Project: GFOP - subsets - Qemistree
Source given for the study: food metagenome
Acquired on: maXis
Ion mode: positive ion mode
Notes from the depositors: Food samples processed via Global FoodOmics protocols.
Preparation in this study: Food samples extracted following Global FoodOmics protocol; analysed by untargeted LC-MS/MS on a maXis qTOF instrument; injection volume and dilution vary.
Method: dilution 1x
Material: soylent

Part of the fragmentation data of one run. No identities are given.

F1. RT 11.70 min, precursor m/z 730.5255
99.083(1); 117.095(1); 157.127(1); 186.129(1); 233.183(1)
309.288(6); 310.293(2); 371.253(1); 726.746(1); 726.998(1)
727.505(1); 728.034(1); 728.523(1); 728.832(1); 730.524(100)

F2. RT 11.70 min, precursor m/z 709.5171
117.095(2); 157.109(1); 175.138(2); 186.129(1); 233.186(1)
309.288(3); 429.295(1); 487.334(1); 573.505(3); 613.495(1)
639.517(3); 640.521(2); 667.473(2); 667.812(2); 668.480(1)
685.483(1); 685.809(1); 686.486(1); 706.161(1); 706.506(2)
707.013(1); 707.155(1); 707.505(2); 707.825(1); 708.009(1)
709.517(100)

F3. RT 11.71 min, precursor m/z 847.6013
99.084(1); 101.063(1); 117.093(1); 157.128(2); 309.288(6)
310.292(1); 784.512(1); 794.222(1); 794.552(1); 823.911(1)
824.240(1); 843.601(1); 844.106(2); 844.244(1); 844.593(1)
844.922(1); 845.118(3); 845.615(4); 845.914(1); 847.601(100)

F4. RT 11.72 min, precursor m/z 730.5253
99.084(1); 117.095(1); 157.127(1); 175.139(1); 186.130(1)
309.290(7); 310.291(2); 313.208(1); 726.507(1); 726.746(1)
727.003(1); 727.250(1); 727.516(1); 728.519(1); 728.847(1)
730.525(100)

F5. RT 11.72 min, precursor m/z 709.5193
117.096(2); 157.123(1); 175.140(2); 233.185(1); 309.289(4)
313.210(1); 389.262(1); 429.296(1); 573.508(3); 597.509(1)
613.489(1); 639.513(2); 640.519(1); 667.476(1); 667.806(1)
668.140(1); 686.145(1); 686.487(1); 706.503(1); 707.157(1)
707.514(2); 707.825(1); 708.003(1); 709.519(100)

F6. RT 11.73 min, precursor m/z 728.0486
99.082(9); 117.095(14); 157.108(8); 157.128(19); 175.137(8)
186.130(9); 309.289(68); 310.293(11); 724.521(100); 724.837(32)
725.027(62); 725.174(25); 725.513(72); 725.841(49); 725.999(48)
726.175(34); 726.251(88); 726.502(82); 728.039(9)

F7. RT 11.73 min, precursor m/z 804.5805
86.100(1); 117.095(3); 146.987(15); 157.122(1); 164.996(1)
175.139(2); 184.079(7); 186.131(1); 233.185(2); 309.290(4)
310.295(1); 323.304(1); 447.306(1); 597.510(6); 598.513(3)
619.490(16); 620.494(6); 621.498(1); 743.486(12); 744.490(6)
745.491(2); 800.893(1); 801.234(1); 801.568(3); 802.075(1)
802.233(1); 802.561(25); 802.893(2); 804.582(100)

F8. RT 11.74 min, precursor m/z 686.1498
115.078(3); 117.094(3); 175.139(2); 186.131(2); 309.286(1)
329.204(1); 331.220(1); 387.244(2); 389.261(1); 445.290(2)
466.314(1); 503.332(2); 505.347(1); 667.473(4); 667.810(5)
668.142(3); 682.485(4); 682.722(3); 682.823(4); 682.971(2)
683.157(2); 683.475(1); 684.151(1); 686.150(100)

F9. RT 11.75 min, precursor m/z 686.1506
115.079(5); 117.096(1); 157.127(1); 175.138(2); 185.122(1)
186.131(1); 309.293(2); 387.253(2); 389.265(1); 408.272(1)
437.296(2); 445.287(2); 447.308(2); 495.339(2); 503.335(1)
561.373(1); 667.474(4); 667.807(4); 668.144(2); 677.471(2)
682.474(4); 682.721(3); 682.816(2); 682.967(2); 683.146(2)
684.488(1); 686.150(100)

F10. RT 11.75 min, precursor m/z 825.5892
99.083(1); 101.064(1); 117.095(1); 157.126(2); 175.136(1)
309.289(6); 310.292(2); 639.514(1); 821.593(1); 821.658(1)
822.587(1); 822.661(1); 822.914(1); 823.108(2); 823.245(1)
823.580(15); 823.913(19); 825.588(100)

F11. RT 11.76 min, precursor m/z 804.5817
86.100(1); 117.095(3); 146.986(13); 157.110(1); 157.125(1)
175.138(2); 184.079(9); 186.131(2); 233.184(1); 309.290(6)
310.294(1); 597.507(7); 598.512(3); 619.489(17); 620.493(8)
621.503(2); 743.487(15); 744.489(7); 745.494(2); 801.089(1)
801.227(1); 801.573(2); 801.904(1); 802.083(2); 802.222(1)
802.562(23); 802.884(1); 803.081(2); 804.581(100)

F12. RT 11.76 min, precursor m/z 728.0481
117.095(5); 157.128(3); 175.137(4); 186.130(3); 309.289(9)
310.293(5); 447.300(3); 611.422(2); 685.459(100); 686.463(44)
687.462(11); 715.234(3); 724.020(6); 724.522(60); 724.832(5)
725.025(55); 725.169(6); 725.513(41); 725.756(2); 725.839(27)
726.003(21); 726.179(18); 726.249(32); 726.502(36)

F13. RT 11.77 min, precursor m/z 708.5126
117.094(1); 157.110(1); 157.126(1); 175.139(1); 309.288(6)
310.291(2); 439.218(1); 495.280(5); 496.285(2); 551.347(8)
552.347(3); 607.410(8); 608.416(3); 663.476(6); 664.479(4)
665.482(1); 686.153(2); 686.484(2); 686.820(2); 687.147(1)
687.476(1); 704.737(1); 704.987(1); 705.167(1); 705.238(1)
705.488(2); 705.824(1); 706.159(1); 706.501(1); 708.510(100)

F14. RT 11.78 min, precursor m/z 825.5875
99.081(1); 115.079(1); 117.095(1); 157.127(3); 165.116(1)
166.104(1); 215.149(1); 309.289(6); 310.290(1); 639.517(1)
640.519(1); 763.508(1); 764.520(1); 821.603(2); 822.094(2)
822.238(1); 822.586(2); 822.657(1); 822.905(1); 823.108(2)
823.247(1); 823.580(16); 823.911(21); 825.588(100)

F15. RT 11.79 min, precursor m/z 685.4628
115.079(2); 117.095(1); 175.135(1); 309.288(2); 387.244(1)
408.270(1); 445.289(1); 466.317(1); 496.341(1); 553.358(1)
563.397(1); 667.472(1); 667.810(1); 668.141(1); 681.816(1)
681.968(3); 682.143(1); 682.221(5); 682.473(6); 682.723(3)
682.815(1); 682.971(2); 685.458(100)

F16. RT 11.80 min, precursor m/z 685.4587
115.080(1); 117.095(1); 309.289(1); 387.247(1); 445.294(1)
553.358(1); 681.972(1); 682.152(1); 682.223(2); 682.472(3)
682.721(1); 682.972(1); 685.459(100)

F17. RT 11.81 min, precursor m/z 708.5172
101.064(1); 157.128(1); 309.289(7); 310.293(1); 439.217(4)
440.222(1); 495.283(26); 496.285(8); 497.289(1); 551.347(33)
552.353(13); 553.352(2); 607.411(36); 608.415(15); 609.418(4)
663.476(37); 664.478(18); 665.485(4); 686.147(2); 686.482(4)
686.823(4); 687.157(2); 687.492(2); 704.738(2); 704.826(1)
704.988(3); 705.159(2); 705.237(1); 705.496(5); 705.825(3)
706.157(2); 708.513(100)

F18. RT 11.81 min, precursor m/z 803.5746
99.083(1); 117.096(1); 137.114(1); 138.106(1); 146.985(5)
157.126(2); 175.138(1); 184.080(4); 186.130(1); 233.182(1)
309.289(6); 310.293(1); 597.506(3); 598.513(1); 619.491(7)
620.491(2); 621.499(1); 664.336(1); 743.487(6); 744.491(2)
745.482(1); 800.223(1); 800.554(1); 800.882(1); 801.099(2)
801.228(1); 801.590(2); 801.902(1); 803.575(100)

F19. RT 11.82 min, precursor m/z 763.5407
101.075(56); 117.094(2); 120.970(9); 164.014(21); 439.239(3)
457.247(3); 599.523(15); 600.522(5); 621.505(19); 622.510(8)
623.504(3); 719.487(11); 720.484(4); 759.861(5); 760.048(5)
760.199(7); 760.556(100); 760.872(3); 761.057(90); 761.557(52)
763.535(11)

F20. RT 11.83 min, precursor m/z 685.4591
115.079(1); 309.289(1); 387.249(1); 681.971(1); 682.221(3)
682.474(3); 682.723(1); 682.971(1); 685.459(100)

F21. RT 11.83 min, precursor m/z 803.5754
99.085(1); 117.096(1); 138.107(1); 146.986(8); 157.127(2)
184.080(6); 309.289(5); 310.291(1); 597.509(3); 598.514(1)
619.489(9); 620.495(4); 621.496(1); 664.341(1); 743.487(7)
744.492(3); 745.499(1); 779.882(1); 800.083(1); 800.222(1)
800.584(1); 800.895(1); 801.100(1); 801.233(1); 801.591(2)
801.895(1); 803.575(100)

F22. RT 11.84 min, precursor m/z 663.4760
101.063(6); 175.139(4); 331.220(4); 383.152(7); 389.262(4)
438.302(4); 439.219(24); 440.222(5); 447.310(5); 467.321(4)
467.824(4); 495.283(100); 496.287(23); 496.345(6); 497.290(4)
551.348(70); 552.352(28); 554.384(4); 607.413(44); 608.413(19)
621.436(4); 659.955(10); 660.213(20); 660.457(19); 660.712(12)
660.970(4); 663.475(21)

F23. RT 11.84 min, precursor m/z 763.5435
101.075(25); 120.971(6); 164.014(15); 457.249(4); 599.526(9)
600.527(3); 621.507(13); 622.511(5); 623.508(2); 719.487(9)
720.487(4); 759.864(3); 760.050(8); 760.201(3); 760.556(100)
761.058(89); 761.558(47); 763.535(9)

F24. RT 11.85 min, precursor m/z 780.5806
157.128(2); 184.080(100); 185.082(5); 309.289(10); 777.550(3)

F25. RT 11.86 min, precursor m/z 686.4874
115.079(2); 117.094(2); 157.127(1); 175.139(1); 309.289(2)
313.207(1); 371.254(1); 387.248(1); 389.261(1); 408.271(1)
445.295(1); 447.307(1); 466.316(1); 467.327(1); 503.336(1)
525.367(1); 554.388(1); 563.395(1); 621.441(1); 679.477(1)
682.971(1); 683.480(1); 684.807(4); 686.488(100)

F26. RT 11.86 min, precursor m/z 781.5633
157.126(2); 184.079(62); 185.083(3); 309.289(6); 310.295(1)
779.078(1); 779.551(17); 779.884(21); 781.562(100)

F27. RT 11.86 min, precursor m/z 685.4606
115.079(7); 117.095(12); 157.126(5); 175.136(6); 186.129(6)
309.289(14); 313.209(6); 389.269(7); 445.293(7); 447.308(6)
467.324(6); 505.351(6); 563.390(5); 679.481(5); 681.970(20)
682.146(5); 682.220(39); 682.475(40); 682.722(20); 682.976(11)
683.473(5); 685.461(100)

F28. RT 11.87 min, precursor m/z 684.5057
115.078(15); 117.093(17); 157.107(13); 175.139(14); 186.129(10)
309.288(18); 313.208(10); 387.252(9); 389.263(14); 409.283(10)
438.301(12); 445.292(12); 447.306(17); 496.344(10); 505.347(12)
525.370(11); 679.484(11); 680.807(13); 680.999(48); 681.141(25)
681.490(51); 681.814(16); 681.970(63); 682.220(100); 682.472(85)
682.724(42); 682.972(33)

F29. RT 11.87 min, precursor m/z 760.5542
101.074(2); 117.094(2); 120.971(4); 157.113(1); 164.014(12)
175.138(2); 186.131(1); 233.183(2); 309.289(3); 310.292(1)
313.209(1); 439.239(2); 457.250(3); 458.251(1); 599.522(7)
600.529(4); 621.505(11); 622.507(4); 623.513(1); 701.505(1)
719.485(7); 720.485(2); 756.864(1); 757.197(1); 757.531(3)
757.866(1); 758.042(2); 758.194(2); 758.533(5); 758.864(3)
760.554(100)

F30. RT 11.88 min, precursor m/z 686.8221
115.079(2); 117.095(2); 175.139(2); 186.131(1); 233.182(1)
309.290(2); 313.209(1); 351.234(1); 371.251(1); 380.257(1)
389.264(1); 409.282(1); 438.300(1); 447.305(1); 467.329(1)
496.341(1); 503.336(1); 505.353(1); 554.391(1); 563.393(1)
621.438(1); 679.484(1); 684.809(7); 685.144(8); 686.822(100)

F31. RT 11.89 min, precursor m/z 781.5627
184.079(72); 185.083(4); 309.289(5); 779.553(20); 779.885(25)
781.562(100)

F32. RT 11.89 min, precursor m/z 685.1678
117.095(24); 175.139(21); 186.131(21); 233.183(13); 309.290(19)
313.208(19); 389.267(15); 438.304(13); 445.288(14); 447.310(23)
467.327(12); 563.391(14); 679.482(15); 681.484(23); 681.818(15)
681.971(56); 682.148(13); 682.223(100); 682.475(83); 682.724(49)
682.972(19)

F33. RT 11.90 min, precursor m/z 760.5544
117.096(2); 120.971(5); 157.127(1); 164.014(11); 175.138(2)
186.128(1); 309.290(5); 310.292(1); 313.209(1); 439.237(1)
457.248(3); 458.255(1); 599.522(7); 600.531(2); 621.507(9)
622.511(4); 701.506(1); 719.485(8); 720.493(2); 757.544(3)
757.791(1); 758.043(2); 758.192(2); 758.292(1); 758.500(3)
758.864(2); 760.554(100)

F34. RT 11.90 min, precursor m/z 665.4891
101.062(1); 117.093(1); 157.124(1); 175.138(1); 309.289(4)
662.131(10); 662.468(19); 662.585(2); 662.796(10); 663.131(7)
663.465(3); 663.522(1); 665.489(100)

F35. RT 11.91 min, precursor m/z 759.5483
99.083(1); 117.095(1); 120.970(3); 157.127(2); 164.014(6)
175.138(1); 186.130(1); 233.183(1); 309.288(6); 310.293(2)
439.237(1); 457.248(2); 599.524(5); 600.526(1); 621.506(7)
622.513(2); 719.486(4); 720.494(1); 756.529(2); 756.864(1)
757.058(1); 757.203(1); 757.541(1); 757.786(1); 757.863(1)
758.046(1); 759.549(100)

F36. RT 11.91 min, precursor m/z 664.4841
99.084(1); 101.063(2); 117.096(2); 157.126(1); 175.137(1)
309.289(7); 310.293(2); 313.212(1); 371.252(1); 389.258(1)
429.296(2); 447.302(1); 660.700(1); 660.958(3); 661.467(2)
661.801(3); 662.133(14); 662.465(13); 662.801(6); 662.972(2)
664.485(100)

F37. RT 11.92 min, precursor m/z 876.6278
99.084(1); 115.080(1); 117.098(1); 157.128(3); 283.029(4)
287.001(1); 309.289(6); 310.293(1); 599.525(2); 872.282(1)
872.615(8); 872.945(11); 873.125(2); 873.284(8); 873.617(5)
873.952(1); 874.144(3); 874.282(1); 874.639(4); 874.948(1)
876.626(100)

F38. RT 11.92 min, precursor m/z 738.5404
117.094(2); 120.969(1); 164.013(2); 175.139(2); 263.245(3)
306.290(6); 309.290(3); 337.283(2); 389.267(1); 461.223(2)
595.492(2); 596.484(1); 599.524(42); 600.528(17); 601.531(3)
686.486(1); 686.824(3); 687.159(4); 687.492(1); 693.478(1)
694.470(1); 734.851(6); 735.190(9); 735.523(24); 735.777(1)
735.858(14); 736.036(2); 736.191(12); 736.523(10); 736.865(3)
737.024(1); 738.542(100)

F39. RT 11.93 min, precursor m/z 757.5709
117.096(19); 120.972(20); 157.128(33); 164.013(34); 184.081(12)
309.288(100); 310.294(23); 457.250(20); 589.505(15); 599.522(26)
621.506(46); 622.511(15); 701.507(13); 719.488(38); 753.539(14)
754.056(27); 754.193(16); 754.543(38); 755.044(24); 755.535(22)
755.858(11)

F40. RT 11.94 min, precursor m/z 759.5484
117.096(1); 120.971(2); 157.111(1); 157.128(2); 164.014(5)
175.140(1); 186.131(1); 309.290(6); 310.292(2); 439.237(1)
457.247(2); 599.524(4); 600.526(1); 621.507(6); 622.509(1)
719.486(3); 720.491(1); 756.193(1); 756.531(1); 756.864(1)
757.064(1); 757.198(1); 757.556(2); 757.874(1); 758.039(1)
759.548(100)
